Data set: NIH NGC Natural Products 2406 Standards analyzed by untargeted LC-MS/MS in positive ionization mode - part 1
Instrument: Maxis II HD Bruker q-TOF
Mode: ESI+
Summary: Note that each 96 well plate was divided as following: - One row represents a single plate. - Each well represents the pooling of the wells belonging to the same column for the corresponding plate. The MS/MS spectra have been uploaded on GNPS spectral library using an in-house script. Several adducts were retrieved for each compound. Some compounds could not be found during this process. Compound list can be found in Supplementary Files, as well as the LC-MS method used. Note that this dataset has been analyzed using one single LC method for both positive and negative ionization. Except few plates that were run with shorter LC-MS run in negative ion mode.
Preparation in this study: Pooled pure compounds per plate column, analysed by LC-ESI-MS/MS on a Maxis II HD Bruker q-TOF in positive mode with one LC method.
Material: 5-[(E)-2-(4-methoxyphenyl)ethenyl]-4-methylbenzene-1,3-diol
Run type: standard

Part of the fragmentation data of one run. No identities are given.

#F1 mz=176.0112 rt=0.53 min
<pre>
72.9894 Th, 2
77.0001 Th, 8
85.0203 Th, 3
86.0066 Th, 33
86.9988 Th, 10
95.0107 Th, 100
96.0019 Th, 11
97.0052 Th, 6
97.8595 Th, 1
101.0056 Th, 3
103.9963 Th, 3
104.0160 Th, 22
107.0021 Th, 7
108.0021 Th, 3
111.8627 Th, 4
115.9745 Th, 3
116.0074 Th, 35
117.9945 Th, 3
118.9910 Th, 3
120.0060 Th, 3
138.9688 Th, 2
146.0071 Th, 9
</pre>

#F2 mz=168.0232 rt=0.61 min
<pre>
78.0153 Th, 7
79.0059 Th, 12
88.9897 Th, 9
92.9904 Th, 7
99.0158 Th, 10
100.0023 Th, 84
101.0039 Th, 21
102.0013 Th, 100
102.9723 Th, 13
108.0177 Th, 67
109.0063 Th, 40
110.0132 Th, 23
112.0142 Th, 7
117.0167 Th, 10
120.9823 Th, 4
121.0208 Th, 7
122.8609 Th, 5
137.0143 Th, 6
138.0184 Th, 25
139.0168 Th, 10
</pre>

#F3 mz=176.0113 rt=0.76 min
<pre>
72.9924 Th, 4
74.9764 Th, 4
77.9909 Th, 4
79.0225 Th, 2
86.0048 Th, 35
86.9973 Th, 4
95.0102 Th, 100
95.1194 Th, 3
96.0036 Th, 10
97.0061 Th, 3
98.9943 Th, 2
104.0164 Th, 50
105.9380 Th, 2
107.0029 Th, 6
116.0069 Th, 33
117.0057 Th, 3
125.0142 Th, 19
138.9723 Th, 2
146.0082 Th, 28
147.0070 Th, 3
</pre>

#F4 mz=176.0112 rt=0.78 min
<pre>
70.9821 Th, 4
76.9968 Th, 7
77.9923 Th, 4
86.0069 Th, 26
86.9971 Th, 8
94.9760 Th, 4
95.0108 Th, 100
95.9988 Th, 6
97.0034 Th, 2
97.9971 Th, 3
100.9828 Th, 4
103.1142 Th, 3
104.0149 Th, 32
104.0586 Th, 3
107.0044 Th, 3
108.0123 Th, 3
109.9890 Th, 3
116.0072 Th, 20
118.9937 Th, 2
126.0126 Th, 3
137.0084 Th, 5
146.0078 Th, 7
</pre>

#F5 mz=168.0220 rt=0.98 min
<pre>
69.9977 Th, 17
84.9626 Th, 7
87.0192 Th, 12
88.0086 Th, 8
92.9940 Th, 32
99.0090 Th, 9
100.0024 Th, 100
101.9095 Th, 5
101.9971 Th, 63
102.9912 Th, 12
105.9831 Th, 13
108.0175 Th, 33
109.0035 Th, 32
110.0060 Th, 10
117.0219 Th, 10
118.8734 Th, 8
121.0218 Th, 15
133.9936 Th, 9
138.0160 Th, 9
150.0881 Th, 8
155.0250 Th, 17
</pre>

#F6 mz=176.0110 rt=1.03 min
<pre>
76.9940 Th, 3
77.0225 Th, 4
86.0038 Th, 19
86.9933 Th, 11
88.0001 Th, 4
91.9018 Th, 3
91.9783 Th, 4
94.9448 Th, 3
95.0083 Th, 100
96.0051 Th, 10
98.9673 Th, 4
104.0126 Th, 25
107.0013 Th, 13
108.9984 Th, 5
116.0056 Th, 13
117.0023 Th, 4
118.9908 Th, 4
120.9978 Th, 3
123.1371 Th, 2
125.0095 Th, 16
146.0049 Th, 7
</pre>

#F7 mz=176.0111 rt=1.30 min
<pre>
74.9750 Th, 5
76.9999 Th, 8
77.9893 Th, 4
86.0054 Th, 33
86.8648 Th, 2
86.9947 Th, 11
87.9969 Th, 5
95.0093 Th, 100
96.0018 Th, 14
98.9602 Th, 3
104.0163 Th, 44
105.0121 Th, 4
108.9826 Th, 6
109.9865 Th, 4
116.0069 Th, 27
118.9519 Th, 7
125.0112 Th, 10
134.0189 Th, 4
146.0090 Th, 5
152.9837 Th, 4
155.0184 Th, 7
</pre>

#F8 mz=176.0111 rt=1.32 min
<pre>
77.0042 Th, 8
77.9917 Th, 7
86.0052 Th, 29
86.9945 Th, 4
88.0026 Th, 5
95.0103 Th, 100
95.0421 Th, 5
95.9970 Th, 8
102.9531 Th, 4
104.0162 Th, 21
105.0137 Th, 5
107.0002 Th, 3
107.9851 Th, 4
116.0060 Th, 17
146.0085 Th, 20
156.9472 Th, 2
</pre>

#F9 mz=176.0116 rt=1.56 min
<pre>
74.9673 Th, 3
76.9999 Th, 11
79.0078 Th, 2
86.0020 Th, 14
86.0446 Th, 3
86.9925 Th, 11
95.0091 Th, 100
96.0810 Th, 2
97.0047 Th, 3
97.9969 Th, 2
104.0137 Th, 25
104.9468 Th, 2
105.0005 Th, 3
107.0019 Th, 7
108.0140 Th, 3
109.9863 Th, 7
116.0058 Th, 27
116.9960 Th, 4
117.9996 Th, 3
125.9998 Th, 3
134.9717 Th, 2
146.0085 Th, 8
</pre>

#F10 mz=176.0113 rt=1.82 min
<pre>
76.9986 Th, 5
77.9869 Th, 18
86.0045 Th, 27
86.9928 Th, 7
95.0092 Th, 100
95.0787 Th, 2
96.0039 Th, 17
99.0051 Th, 4
103.1261 Th, 5
104.0147 Th, 64
106.0124 Th, 5
107.9308 Th, 4
108.0118 Th, 4
108.9948 Th, 4
116.0065 Th, 13
118.1294 Th, 2
125.0118 Th, 14
137.0042 Th, 5
138.9487 Th, 2
138.9739 Th, 2
146.0058 Th, 4
</pre>

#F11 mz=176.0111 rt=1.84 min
<pre>
74.9774 Th, 2
76.9990 Th, 4
77.9890 Th, 3
86.0053 Th, 25
86.0831 Th, 3
86.9943 Th, 9
88.0031 Th, 4
95.0097 Th, 100
95.9966 Th, 8
99.0978 Th, 2
100.8998 Th, 2
102.9515 Th, 4
104.0151 Th, 41
104.9507 Th, 2
105.0142 Th, 7
107.0015 Th, 4
107.9895 Th, 3
116.0043 Th, 19
118.9941 Th, 3
125.0086 Th, 6
130.0232 Th, 4
146.0077 Th, 16
</pre>

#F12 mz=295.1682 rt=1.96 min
<pre>
72.0850 Th, 14
100.0706 Th, 5
107.0542 Th, 17
122.0381 Th, 10
125.0732 Th, 11
129.0728 Th, 9
137.0610 Th, 100
138.0695 Th, 12
165.0946 Th, 11
167.0804 Th, 7
179.0749 Th, 17
188.0712 Th, 10
250.1403 Th, 17
258.1935 Th, 15
</pre>

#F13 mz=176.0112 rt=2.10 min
<pre>
76.9997 Th, 8
77.9712 Th, 2
77.9882 Th, 7
80.0716 Th, 4
86.0047 Th, 34
86.9777 Th, 4
86.9912 Th, 5
87.9263 Th, 2
95.0098 Th, 100
95.9999 Th, 6
97.0051 Th, 2
99.0077 Th, 3
104.0145 Th, 34
106.9995 Th, 5
108.9914 Th, 3
109.9899 Th, 4
110.0170 Th, 2
116.0064 Th, 16
116.1362 Th, 3
125.0141 Th, 6
146.0067 Th, 11
148.1026 Th, 2
</pre>

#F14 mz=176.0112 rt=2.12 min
<pre>
69.9785 Th, 3
73.9803 Th, 5
77.9849 Th, 8
86.0040 Th, 62
86.9991 Th, 14
87.9878 Th, 3
91.9621 Th, 3
95.0095 Th, 100
96.0028 Th, 13
97.0006 Th, 4
98.9859 Th, 4
100.9826 Th, 3
104.0150 Th, 53
105.0165 Th, 3
112.8522 Th, 5
116.0052 Th, 38
118.9484 Th, 3
125.0100 Th, 3
126.0147 Th, 3
137.0048 Th, 13
138.9716 Th, 3
146.0074 Th, 12
</pre>

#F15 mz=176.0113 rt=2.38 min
<pre>
76.9998 Th, 4
79.0224 Th, 2
86.0048 Th, 21
86.9955 Th, 7
90.9853 Th, 2
94.9874 Th, 2
95.0096 Th, 100
96.0018 Th, 8
100.9849 Th, 3
104.0149 Th, 30
104.0593 Th, 4
105.0095 Th, 2
107.9915 Th, 2
108.9935 Th, 3
116.0082 Th, 17
116.9944 Th, 7
117.9884 Th, 3
125.0094 Th, 3
136.9659 Th, 3
137.0008 Th, 2
137.1591 Th, 2
146.0073 Th, 7
</pre>

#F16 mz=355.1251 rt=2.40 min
<pre>
105.0665 Th, 9
113.0994 Th, 9
131.0520 Th, 55
133.0636 Th, 9
135.0794 Th, 18
145.0645 Th, 15
159.0523 Th, 16
159.0808 Th, 7
160.0646 Th, 11
173.0604 Th, 11
175.0198 Th, 7
177.0572 Th, 8
189.0540 Th, 100
190.0577 Th, 7
191.1408 Th, 9
203.0723 Th, 8
231.0994 Th, 10
231.1960 Th, 7
232.1036 Th, 8
247.0475 Th, 8
259.0925 Th, 8
308.1234 Th, 11
</pre>

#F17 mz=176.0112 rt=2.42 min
<pre>
76.9974 Th, 4
77.9890 Th, 6
86.0040 Th, 52
86.1229 Th, 4
86.9933 Th, 19
93.0605 Th, 3
94.9878 Th, 4
95.0096 Th, 100
96.0005 Th, 20
97.0043 Th, 3
99.0049 Th, 4
100.9860 Th, 5
104.0139 Th, 33
106.0125 Th, 4
116.0057 Th, 34
118.0643 Th, 2
119.9170 Th, 2
125.0088 Th, 7
130.0634 Th, 3
137.0063 Th, 5
146.0099 Th, 2
155.0097 Th, 3
</pre>

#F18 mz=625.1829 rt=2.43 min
<pre>
85.0300 Th, 2
99.0357 Th, 4
126.9584 Th, 2
131.0632 Th, 3
135.1004 Th, 3
147.0662 Th, 4
213.0948 Th, 3
244.1025 Th, 2
245.0706 Th, 2
280.0913 Th, 2
284.1674 Th, 3
298.0927 Th, 5
301.0697 Th, 100
302.0714 Th, 27
317.0643 Th, 24
318.0913 Th, 4
319.1023 Th, 5
330.1862 Th, 3
346.1916 Th, 2
347.0957 Th, 7
347.1651 Th, 2
417.1204 Th, 2
</pre>

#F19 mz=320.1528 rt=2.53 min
<pre>
84.9615 Th, 23
102.0447 Th, 7
103.0532 Th, 11
104.0550 Th, 7
105.0564 Th, 9
115.0535 Th, 7
123.9894 Th, 10
131.0491 Th, 92
133.0642 Th, 12
145.0678 Th, 12
159.0466 Th, 12
161.0602 Th, 16
162.9720 Th, 12
166.0724 Th, 6
173.0565 Th, 7
189.0232 Th, 6
189.0560 Th, 100
213.0543 Th, 7
243.1001 Th, 32
244.1075 Th, 12
260.1281 Th, 20
261.1135 Th, 19
</pre>

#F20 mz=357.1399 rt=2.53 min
<pre>
76.0508 Th, 2
77.9970 Th, 2
79.0098 Th, 2
79.0204 Th, 2
103.0553 Th, 13
105.0471 Th, 3
107.0850 Th, 2
116.0633 Th, 3
131.0499 Th, 46
132.0523 Th, 9
134.0663 Th, 2
155.0890 Th, 2
159.0448 Th, 9
160.0507 Th, 2
171.0757 Th, 2
189.0069 Th, 2
189.0551 Th, 100
190.0594 Th, 9
231.1061 Th, 2
243.1039 Th, 20
261.1119 Th, 29
297.1524 Th, 2
</pre>

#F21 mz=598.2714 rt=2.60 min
<pre>
90.0936 Th, 11
98.0612 Th, 11
142.0789 Th, 17
147.1194 Th, 12
149.1391 Th, 11
189.0556 Th, 60
203.0395 Th, 12
203.0704 Th, 16
205.1960 Th, 11
231.1002 Th, 100
232.1084 Th, 22
259.1013 Th, 17
272.0543 Th, 13
273.1133 Th, 15
279.1169 Th, 12
292.1241 Th, 15
303.0662 Th, 14
313.1110 Th, 11
365.1977 Th, 12
381.1788 Th, 14
428.1386 Th, 15
595.6036 Th, 12
</pre>

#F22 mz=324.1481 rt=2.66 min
<pre>
79.0193 Th, 6
131.0499 Th, 100
132.0513 Th, 19
159.0037 Th, 5
159.0446 Th, 14
173.0340 Th, 5
177.0549 Th, 8
182.0729 Th, 5
187.0005 Th, 8
189.0531 Th, 47
190.0583 Th, 15
201.0502 Th, 11
201.0875 Th, 5
214.0634 Th, 6
221.0705 Th, 6
225.0320 Th, 5
241.0479 Th, 6
243.0983 Th, 62
247.0023 Th, 5
251.1145 Th, 5
261.1086 Th, 8
309.1360 Th, 6
</pre>

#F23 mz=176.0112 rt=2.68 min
<pre>
73.9855 Th, 4
76.9983 Th, 10
77.9875 Th, 4
78.0169 Th, 2
78.9932 Th, 3
86.0036 Th, 14
86.9938 Th, 23
95.0090 Th, 100
96.0063 Th, 22
97.9961 Th, 3
99.0043 Th, 3
102.0159 Th, 3
104.0135 Th, 33
106.9978 Th, 7
108.9957 Th, 3
116.0047 Th, 18
116.0813 Th, 3
125.0104 Th, 20
136.9600 Th, 4
137.0037 Th, 6
146.0077 Th, 16
155.0102 Th, 3
</pre>

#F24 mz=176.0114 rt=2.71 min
<pre>
76.9990 Th, 3
77.9902 Th, 3
79.0215 Th, 5
86.0041 Th, 25
86.0724 Th, 4
86.9912 Th, 8
90.9468 Th, 2
94.9164 Th, 3
95.0086 Th, 100
95.0836 Th, 3
95.9989 Th, 14
97.0056 Th, 4
97.9970 Th, 8
102.9544 Th, 3
104.0134 Th, 51
108.9959 Th, 3
111.9293 Th, 4
116.0035 Th, 18
118.0289 Th, 5
125.0086 Th, 12
146.0141 Th, 4
170.9963 Th, 3
</pre>

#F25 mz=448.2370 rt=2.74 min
<pre>
84.0429 Th, 5
105.0725 Th, 7
107.0881 Th, 6
121.0631 Th, 5
126.0180 Th, 5
131.0898 Th, 7
147.1173 Th, 5
157.1009 Th, 7
159.1191 Th, 10
163.1472 Th, 5
169.0963 Th, 9
170.0466 Th, 5
173.1309 Th, 8
184.1223 Th, 5
226.1278 Th, 8
243.1732 Th, 10
259.1743 Th, 9
277.1230 Th, 5
390.1894 Th, 10
404.2035 Th, 9
430.2173 Th, 11
448.2325 Th, 100
</pre>

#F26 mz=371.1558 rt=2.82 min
<pre>
79.0230 Th, 2
103.0538 Th, 5
131.0497 Th, 66
132.0543 Th, 4
145.0668 Th, 2
159.0448 Th, 8
161.0614 Th, 3
173.0607 Th, 4
175.0354 Th, 1
177.0572 Th, 1
187.0406 Th, 3
188.0406 Th, 1
189.0549 Th, 100
190.0604 Th, 8
201.0546 Th, 3
212.0871 Th, 1
243.0414 Th, 1
243.1013 Th, 17
244.1078 Th, 1
261.1136 Th, 28
262.1150 Th, 5
279.1213 Th, 1
</pre>

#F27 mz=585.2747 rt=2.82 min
<pre>
131.0521 Th, 17
132.0540 Th, 3
133.1017 Th, 3
145.0652 Th, 4
149.1115 Th, 3
153.0190 Th, 3
159.0471 Th, 7
168.0241 Th, 3
174.0612 Th, 4
187.0382 Th, 6
189.0552 Th, 100
212.0837 Th, 3
240.0670 Th, 4
243.1018 Th, 19
244.1037 Th, 7
253.0861 Th, 3
261.1122 Th, 43
262.1190 Th, 9
277.1002 Th, 5
292.1529 Th, 3
307.7607 Th, 3
526.2187 Th, 4
</pre>

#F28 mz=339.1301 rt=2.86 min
<pre>
79.0228 Th, 11
104.0554 Th, 8
131.0503 Th, 31
132.0544 Th, 11
145.0995 Th, 13
159.0468 Th, 26
169.0597 Th, 10
173.0614 Th, 12
175.0390 Th, 19
176.9875 Th, 11
177.0558 Th, 14
182.1048 Th, 15
187.0425 Th, 10
189.0538 Th, 79
190.0584 Th, 8
201.0263 Th, 9
201.0511 Th, 18
214.9495 Th, 12
226.9796 Th, 17
243.1012 Th, 100
254.0571 Th, 18
307.2300 Th, 9
</pre>

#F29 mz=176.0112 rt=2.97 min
<pre>
78.0167 Th, 3
86.0050 Th, 29
86.9948 Th, 8
89.0428 Th, 2
89.0683 Th, 2
95.0101 Th, 100
96.0091 Th, 7
104.0147 Th, 20
107.9908 Th, 5
116.0064 Th, 21
116.9985 Th, 3
118.0039 Th, 6
125.0115 Th, 11
126.0150 Th, 4
146.0103 Th, 8
</pre>

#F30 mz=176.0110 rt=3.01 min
<pre>
77.0010 Th, 21
77.9905 Th, 15
86.0056 Th, 41
86.0519 Th, 3
86.9953 Th, 4
95.0109 Th, 100
95.9995 Th, 4
97.0048 Th, 4
104.0151 Th, 55
106.9260 Th, 2
107.0080 Th, 7
116.0076 Th, 24
119.9721 Th, 5
125.0116 Th, 5
126.9540 Th, 3
127.1279 Th, 4
146.0065 Th, 4
147.0058 Th, 5
</pre>

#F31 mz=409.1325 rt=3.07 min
<pre>
119.0508 Th, 4
175.0410 Th, 8
185.0618 Th, 6
187.0402 Th, 19
203.0718 Th, 11
205.0510 Th, 5
213.0568 Th, 4
235.0774 Th, 4
263.0715 Th, 9
278.0961 Th, 5
305.0820 Th, 4
321.1145 Th, 14
323.0930 Th, 4
333.0783 Th, 5
335.0921 Th, 4
349.1096 Th, 10
365.1043 Th, 7
365.1423 Th, 5
377.1030 Th, 5
381.1361 Th, 100
382.1387 Th, 15
409.1304 Th, 39
</pre>

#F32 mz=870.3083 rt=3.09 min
<pre>
175.0415 Th, 2
187.0395 Th, 2
201.0566 Th, 2
203.0719 Th, 5
293.1161 Th, 1
321.1129 Th, 5
322.1178 Th, 2
325.1440 Th, 1
349.1089 Th, 3
350.1163 Th, 2
351.0883 Th, 1
353.1391 Th, 2
365.1405 Th, 3
366.1093 Th, 2
381.1354 Th, 59
382.1383 Th, 11
383.1416 Th, 1
391.1179 Th, 1
409.1303 Th, 100
410.1340 Th, 16
411.1367 Th, 2
427.1407 Th, 2
</pre>

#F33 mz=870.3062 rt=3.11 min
<pre>
163.0443 Th, 3
175.0386 Th, 5
201.0501 Th, 2
203.0718 Th, 7
306.0938 Th, 3
321.1145 Th, 4
322.1147 Th, 2
335.0757 Th, 2
351.0824 Th, 2
352.0900 Th, 3
365.1429 Th, 3
366.1078 Th, 4
381.0686 Th, 2
381.1366 Th, 61
382.1342 Th, 11
394.2052 Th, 4
409.1305 Th, 100
410.1328 Th, 13
411.1321 Th, 2
438.2241 Th, 10
439.2324 Th, 4
454.2115 Th, 5
</pre>

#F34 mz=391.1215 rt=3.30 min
<pre>
147.1174 Th, 4
156.0297 Th, 4
162.1372 Th, 4
170.9557 Th, 4
171.0799 Th, 5
175.0421 Th, 4
189.8217 Th, 6
192.0438 Th, 5
203.0733 Th, 4
205.0399 Th, 7
229.0268 Th, 4
305.0954 Th, 4
319.0992 Th, 6
333.0823 Th, 25
346.0897 Th, 4
347.0934 Th, 11
360.0942 Th, 5
361.0750 Th, 16
375.1112 Th, 5
376.0246 Th, 3
376.1019 Th, 6
391.1224 Th, 100
</pre>

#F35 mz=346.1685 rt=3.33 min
<pre>
91.0551 Th, 15
93.0700 Th, 7
107.0497 Th, 12
135.0506 Th, 5
159.0411 Th, 4
163.0402 Th, 100
164.0447 Th, 4
167.0855 Th, 4
172.9953 Th, 4
173.0144 Th, 7
175.0331 Th, 6
178.0263 Th, 10
201.2178 Th, 3
202.9982 Th, 3
203.0364 Th, 14
204.0345 Th, 4
204.1366 Th, 4
240.0791 Th, 4
260.1482 Th, 4
269.0844 Th, 21
270.0829 Th, 4
329.1429 Th, 8
</pre>

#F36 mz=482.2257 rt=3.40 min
<pre>
79.0209 Th, 10
81.0722 Th, 14
119.0852 Th, 18
138.0560 Th, 14
150.0550 Th, 10
151.0574 Th, 10
152.0363 Th, 48
152.0713 Th, 34
160.1196 Th, 10
163.1488 Th, 28
170.0811 Th, 17
178.0511 Th, 21
189.1328 Th, 15
196.0613 Th, 49
243.1395 Th, 13
340.1828 Th, 11
342.1630 Th, 13
358.2081 Th, 23
368.1799 Th, 12
386.1987 Th, 100
387.1982 Th, 24
404.2078 Th, 46
</pre>

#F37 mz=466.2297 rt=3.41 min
<pre>
79.0211 Th, 18
112.0396 Th, 15
138.0570 Th, 37
143.0856 Th, 15
152.0721 Th, 75
154.0510 Th, 16
159.1173 Th, 30
173.1344 Th, 47
180.0667 Th, 39
188.0742 Th, 14
198.0784 Th, 12
199.1482 Th, 52
200.1507 Th, 14
298.1802 Th, 16
316.1931 Th, 15
324.1969 Th, 23
342.2093 Th, 91
343.2110 Th, 19
344.1880 Th, 15
370.2024 Th, 31
388.2149 Th, 100
389.2124 Th, 17
</pre>

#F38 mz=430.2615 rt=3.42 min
<pre>
105.0707 Th, 59
122.0677 Th, 26
131.0861 Th, 34
133.1028 Th, 34
138.0579 Th, 32
145.1020 Th, 33
152.0370 Th, 100
156.0666 Th, 34
164.0711 Th, 28
166.0860 Th, 32
170.0477 Th, 43
171.1191 Th, 33
173.1335 Th, 68
188.0566 Th, 63
210.1117 Th, 46
213.1654 Th, 29
229.1954 Th, 58
370.2400 Th, 78
371.2472 Th, 40
380.2182 Th, 57
398.2361 Th, 92
430.2648 Th, 54
</pre>

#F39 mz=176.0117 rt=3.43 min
<pre>
86.0050 Th, 41
86.9966 Th, 16
95.0102 Th, 100
96.0015 Th, 12
103.9970 Th, 9
104.0152 Th, 62
107.0039 Th, 5
107.0613 Th, 4
115.9897 Th, 5
116.0065 Th, 22
125.0118 Th, 27
138.9736 Th, 2
146.0095 Th, 14
147.0085 Th, 4
152.9890 Th, 3
</pre>

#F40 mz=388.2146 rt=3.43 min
<pre>
82.0722 Th, 8
95.0826 Th, 8
105.0617 Th, 8
107.0535 Th, 9
109.0976 Th, 12
119.0487 Th, 14
119.0876 Th, 17
121.1004 Th, 10
133.0417 Th, 8
143.0824 Th, 21
151.1108 Th, 7
152.0715 Th, 32
154.0484 Th, 10
156.0701 Th, 7
163.0398 Th, 100
173.1335 Th, 10
193.1574 Th, 8
199.1504 Th, 25
250.9604 Th, 7
298.1805 Th, 21
324.1974 Th, 13
342.2132 Th, 19
</pre>

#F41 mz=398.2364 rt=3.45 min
<pre>
119.0867 Th, 26
131.0873 Th, 36
143.0840 Th, 32
152.0360 Th, 45
155.0849 Th, 20
159.1220 Th, 25
203.1066 Th, 69
210.1112 Th, 20
213.1710 Th, 19
229.2002 Th, 21
258.1481 Th, 66
259.1554 Th, 21
260.1303 Th, 34
286.1451 Th, 50
304.1592 Th, 100
305.1585 Th, 50
326.2104 Th, 19
336.2063 Th, 25
354.2007 Th, 21
370.2368 Th, 33
380.2220 Th, 26
398.2332 Th, 29
</pre>

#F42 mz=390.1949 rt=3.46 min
<pre>
76.9260 Th, 10
81.0678 Th, 9
93.0709 Th, 25
94.0738 Th, 13
107.0917 Th, 12
108.0452 Th, 9
109.1107 Th, 14
131.0191 Th, 10
133.1020 Th, 16
138.0584 Th, 9
141.0640 Th, 10
163.0099 Th, 8
163.0400 Th, 100
175.0381 Th, 10
180.1890 Th, 12
211.0746 Th, 9
211.1336 Th, 8
239.0712 Th, 8
241.0973 Th, 14
257.0752 Th, 9
260.1057 Th, 11
292.1667 Th, 8
</pre>

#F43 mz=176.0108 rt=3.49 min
<pre>
76.9984 Th, 4
81.0540 Th, 2
86.0059 Th, 43
86.9947 Th, 29
87.9317 Th, 3
90.0006 Th, 2
95.0106 Th, 100
95.9999 Th, 18
97.0051 Th, 6
100.9388 Th, 4
104.0160 Th, 42
108.9918 Th, 4
116.0065 Th, 74
117.0034 Th, 3
124.8434 Th, 3
125.0118 Th, 13
129.0107 Th, 3
134.9797 Th, 3
137.0063 Th, 7
146.0069 Th, 7
152.9941 Th, 2
</pre>

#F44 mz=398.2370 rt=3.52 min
<pre>
105.0689 Th, 21
108.0837 Th, 14
117.0705 Th, 22
145.1019 Th, 18
152.0353 Th, 25
153.0613 Th, 12
156.0992 Th, 20
157.1037 Th, 20
159.0793 Th, 20
159.1155 Th, 12
187.1133 Th, 14
187.1446 Th, 14
203.1095 Th, 68
210.1119 Th, 14
244.1384 Th, 22
258.1507 Th, 18
259.1577 Th, 15
260.1281 Th, 32
286.1413 Th, 36
304.1578 Th, 100
311.1051 Th, 11
370.2397 Th, 36
</pre>

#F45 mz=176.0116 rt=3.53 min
<pre>
77.9891 Th, 6
78.9864 Th, 4
86.0052 Th, 35
86.9766 Th, 5
86.9956 Th, 17
89.0044 Th, 7
95.0107 Th, 100
96.0005 Th, 22
97.0048 Th, 3
97.9946 Th, 4
99.0052 Th, 6
104.0149 Th, 34
116.0067 Th, 40
116.1230 Th, 2
117.0061 Th, 4
118.9482 Th, 4
128.0162 Th, 4
137.0080 Th, 4
147.0798 Th, 4
</pre>

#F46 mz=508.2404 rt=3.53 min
<pre>
100.0401 Th, 69
112.0395 Th, 10
126.0570 Th, 7
131.0900 Th, 7
144.0667 Th, 100
152.0699 Th, 40
153.0782 Th, 7
159.0783 Th, 13
164.0311 Th, 7
165.0701 Th, 7
183.0282 Th, 27
187.1093 Th, 9
187.1485 Th, 8
227.1468 Th, 7
266.1467 Th, 6
269.1572 Th, 8
286.1754 Th, 6
287.1622 Th, 14
324.1972 Th, 15
368.1822 Th, 7
430.2254 Th, 31
431.2290 Th, 10
</pre>

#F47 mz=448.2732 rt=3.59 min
<pre>
83.0881 Th, 28
84.0458 Th, 95
102.0568 Th, 53
105.0696 Th, 55
109.1038 Th, 24
126.0202 Th, 40
131.0884 Th, 44
138.0558 Th, 57
152.0332 Th, 100
157.1029 Th, 26
159.1179 Th, 49
173.1337 Th, 87
185.1327 Th, 38
188.0566 Th, 61
197.1340 Th, 24
201.1626 Th, 32
210.1097 Th, 42
227.1833 Th, 48
229.1969 Th, 66
370.2407 Th, 40
380.2225 Th, 64
398.2319 Th, 57
</pre>

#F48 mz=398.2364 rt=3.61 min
<pre>
84.0446 Th, 65
102.0574 Th, 18
105.0689 Th, 28
107.0847 Th, 38
121.0663 Th, 17
142.0548 Th, 21
152.0364 Th, 100
170.0475 Th, 47
173.1348 Th, 41
187.1160 Th, 18
190.0882 Th, 29
199.1520 Th, 24
200.1526 Th, 25
225.1641 Th, 19
227.1763 Th, 23
229.1953 Th, 77
258.1459 Th, 31
260.1259 Th, 20
286.1426 Th, 28
304.1490 Th, 49
354.2057 Th, 29
380.2201 Th, 22
</pre>

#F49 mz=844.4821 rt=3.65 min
<pre>
84.0450 Th, 4
102.0576 Th, 4
121.0657 Th, 3
126.0185 Th, 3
135.0820 Th, 3
144.0683 Th, 3
152.0360 Th, 25
159.1190 Th, 4
161.1340 Th, 8
163.1493 Th, 9
170.0442 Th, 7
171.1176 Th, 3
188.0553 Th, 12
215.1433 Th, 10
243.1766 Th, 9
245.1898 Th, 14
246.1926 Th, 3
328.1975 Th, 3
332.1893 Th, 9
396.2168 Th, 3
414.2289 Th, 100
415.2318 Th, 21
</pre>

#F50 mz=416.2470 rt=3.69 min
<pre>
84.0434 Th, 32
105.0711 Th, 17
119.0870 Th, 15
126.0199 Th, 15
138.0571 Th, 14
143.0865 Th, 33
152.0361 Th, 54
157.1010 Th, 30
158.1118 Th, 17
159.1185 Th, 16
170.0468 Th, 26
171.1186 Th, 15
173.1328 Th, 46
181.1018 Th, 20
185.1341 Th, 16
188.0551 Th, 50
199.1455 Th, 14
210.1155 Th, 15
245.1886 Th, 38
380.2256 Th, 29
398.2326 Th, 61
416.2462 Th, 100
</pre>

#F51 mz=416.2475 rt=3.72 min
<pre>
84.0460 Th, 69
91.0562 Th, 48
105.0707 Th, 67
107.0881 Th, 45
133.1025 Th, 54
135.0446 Th, 34
144.0933 Th, 34
152.0346 Th, 100
152.0712 Th, 56
157.1012 Th, 37
159.1159 Th, 33
166.0854 Th, 45
170.0467 Th, 47
171.1178 Th, 54
173.1320 Th, 58
174.1373 Th, 45
188.0564 Th, 94
199.1123 Th, 34
201.1603 Th, 37
227.1804 Th, 48
229.1957 Th, 50
398.2312 Th, 79
</pre>

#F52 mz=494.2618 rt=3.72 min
<pre>
93.0729 Th, 9
126.0561 Th, 16
138.0565 Th, 15
152.0722 Th, 100
159.1165 Th, 16
169.0508 Th, 10
170.0816 Th, 25
171.1137 Th, 8
173.1324 Th, 13
182.0834 Th, 10
201.1697 Th, 10
226.1030 Th, 11
227.1824 Th, 19
315.1989 Th, 15
316.1972 Th, 13
326.2084 Th, 8
370.2398 Th, 42
372.2166 Th, 17
388.2472 Th, 10
398.2317 Th, 27
416.2441 Th, 64
417.2443 Th, 8
</pre>

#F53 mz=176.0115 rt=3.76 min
<pre>
76.9988 Th, 4
79.0248 Th, 6
86.0051 Th, 40
87.0053 Th, 8
95.0097 Th, 100
100.9377 Th, 3
104.0150 Th, 62
107.0013 Th, 4
116.0061 Th, 37
116.9926 Th, 7
146.0070 Th, 17
149.9624 Th, 3
</pre>

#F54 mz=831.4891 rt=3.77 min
<pre>
126.0573 Th, 12
145.1022 Th, 9
152.0337 Th, 11
156.0632 Th, 9
157.0731 Th, 9
159.1183 Th, 41
165.0905 Th, 6
170.0500 Th, 7
182.0623 Th, 8
187.1454 Th, 13
197.1369 Th, 8
199.1495 Th, 8
227.1807 Th, 11
245.1928 Th, 16
255.1797 Th, 10
370.2075 Th, 7
370.2352 Th, 7
372.2204 Th, 12
398.2339 Th, 18
399.2348 Th, 16
416.2458 Th, 100
417.2430 Th, 14
</pre>

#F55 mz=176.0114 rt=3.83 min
<pre>
74.9769 Th, 3
77.9887 Th, 4
79.0214 Th, 5
86.0041 Th, 34
86.9935 Th, 5
95.0112 Th, 100
95.0712 Th, 2
96.0091 Th, 4
102.9522 Th, 3
104.0147 Th, 16
107.0025 Th, 3
107.9919 Th, 8
116.0073 Th, 16
117.0058 Th, 6
125.0110 Th, 14
137.0047 Th, 5
138.9738 Th, 4
146.0026 Th, 4
</pre>

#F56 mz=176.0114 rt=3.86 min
<pre>
74.9761 Th, 6
76.9992 Th, 5
77.9927 Th, 17
85.8722 Th, 7
85.9027 Th, 10
86.0036 Th, 30
86.9969 Th, 21
88.0013 Th, 3
95.0102 Th, 100
95.9930 Th, 8
96.0113 Th, 16
104.0151 Th, 48
108.9936 Th, 7
116.0043 Th, 8
125.0118 Th, 14
126.0112 Th, 7
146.0082 Th, 13
147.0107 Th, 4
</pre>

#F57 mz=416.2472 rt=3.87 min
<pre>
93.0657 Th, 24
105.0692 Th, 33
126.0193 Th, 41
135.1194 Th, 18
143.0876 Th, 17
157.1007 Th, 36
159.1177 Th, 100
161.1349 Th, 17
166.0867 Th, 29
171.1160 Th, 25
183.1255 Th, 17
188.0545 Th, 27
201.0943 Th, 18
201.1645 Th, 24
227.1774 Th, 33
229.1951 Th, 41
249.1632 Th, 18
296.1623 Th, 16
326.2112 Th, 52
336.2108 Th, 17
370.2432 Th, 36
398.2234 Th, 18
</pre>

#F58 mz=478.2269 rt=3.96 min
<pre>
115.0761 Th, 9
120.0444 Th, 18
121.0461 Th, 5
131.0493 Th, 31
132.0533 Th, 6
143.0703 Th, 14
148.0748 Th, 6
159.0457 Th, 12
173.0596 Th, 7
175.0408 Th, 8
176.1078 Th, 21
187.0390 Th, 38
189.0551 Th, 99
190.0610 Th, 9
197.0604 Th, 5
201.0540 Th, 14
204.1032 Th, 21
212.0818 Th, 12
213.0898 Th, 7
236.1306 Th, 5
243.1022 Th, 100
244.1058 Th, 15
</pre>

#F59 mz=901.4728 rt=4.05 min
<pre>
145.1009 Th, 17
159.1174 Th, 8
201.1632 Th, 38
202.1705 Th, 5
507.2107 Th, 6
507.2381 Th, 6
551.2366 Th, 7
579.2552 Th, 5
623.2961 Th, 6
641.3010 Th, 27
645.3131 Th, 10
647.3271 Th, 5
727.3904 Th, 7
735.3914 Th, 6
779.4190 Th, 12
805.4323 Th, 7
823.4496 Th, 44
824.4534 Th, 13
841.4562 Th, 100
842.4579 Th, 25
843.4578 Th, 8
859.4635 Th, 8
</pre>

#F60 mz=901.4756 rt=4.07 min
<pre>
105.0713 Th, 7
145.1015 Th, 10
201.1635 Th, 44
202.1630 Th, 8
535.2391 Th, 7
547.2427 Th, 8
575.2640 Th, 7
591.2678 Th, 6
601.2910 Th, 5
624.2874 Th, 7
641.3014 Th, 17
642.3047 Th, 8
735.3995 Th, 10
779.4108 Th, 13
797.4387 Th, 9
805.4498 Th, 8
823.4416 Th, 28
824.3971 Th, 7
824.4514 Th, 13
841.4594 Th, 100
842.4590 Th, 40
843.4624 Th, 6
</pre>

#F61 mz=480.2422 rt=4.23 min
<pre>
79.0591 Th, 7
105.0727 Th, 7
115.0754 Th, 23
120.0458 Th, 8
131.0495 Th, 50
143.0696 Th, 7
145.1005 Th, 12
146.1040 Th, 7
159.0467 Th, 6
160.1205 Th, 9
189.0546 Th, 100
201.1628 Th, 23
202.1679 Th, 16
203.0699 Th, 8
204.1000 Th, 8
338.1757 Th, 47
339.1771 Th, 9
383.2377 Th, 8
400.2428 Th, 7
401.2488 Th, 9
448.2145 Th, 14
480.2372 Th, 13
</pre>

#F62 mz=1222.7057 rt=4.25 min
<pre>
145.0992 Th, 3
201.1636 Th, 5
411.1769 Th, 3
422.2325 Th, 9
423.2334 Th, 4
621.2910 Th, 3
735.3867 Th, 11
736.4052 Th, 3
753.3965 Th, 2
762.4297 Th, 2
779.3218 Th, 2
779.4280 Th, 22
780.4280 Th, 17
821.4529 Th, 4
822.4617 Th, 3
823.2001 Th, 3
823.4431 Th, 100
824.4502 Th, 58
825.4508 Th, 11
841.4644 Th, 22
842.4640 Th, 12
843.4338 Th, 2
</pre>

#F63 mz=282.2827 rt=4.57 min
<pre>
81.0743 Th, 39
86.0641 Th, 32
87.0692 Th, 40
95.0489 Th, 31
95.0880 Th, 93
97.0694 Th, 27
97.1029 Th, 55
100.0770 Th, 62
100.1129 Th, 43
110.1051 Th, 27
114.0902 Th, 31
142.1243 Th, 83
149.1320 Th, 97
153.1301 Th, 25
156.1397 Th, 32
167.1416 Th, 32
178.1627 Th, 34
181.1579 Th, 26
240.2663 Th, 25
241.2276 Th, 27
247.2407 Th, 100
265.2523 Th, 30
</pre>
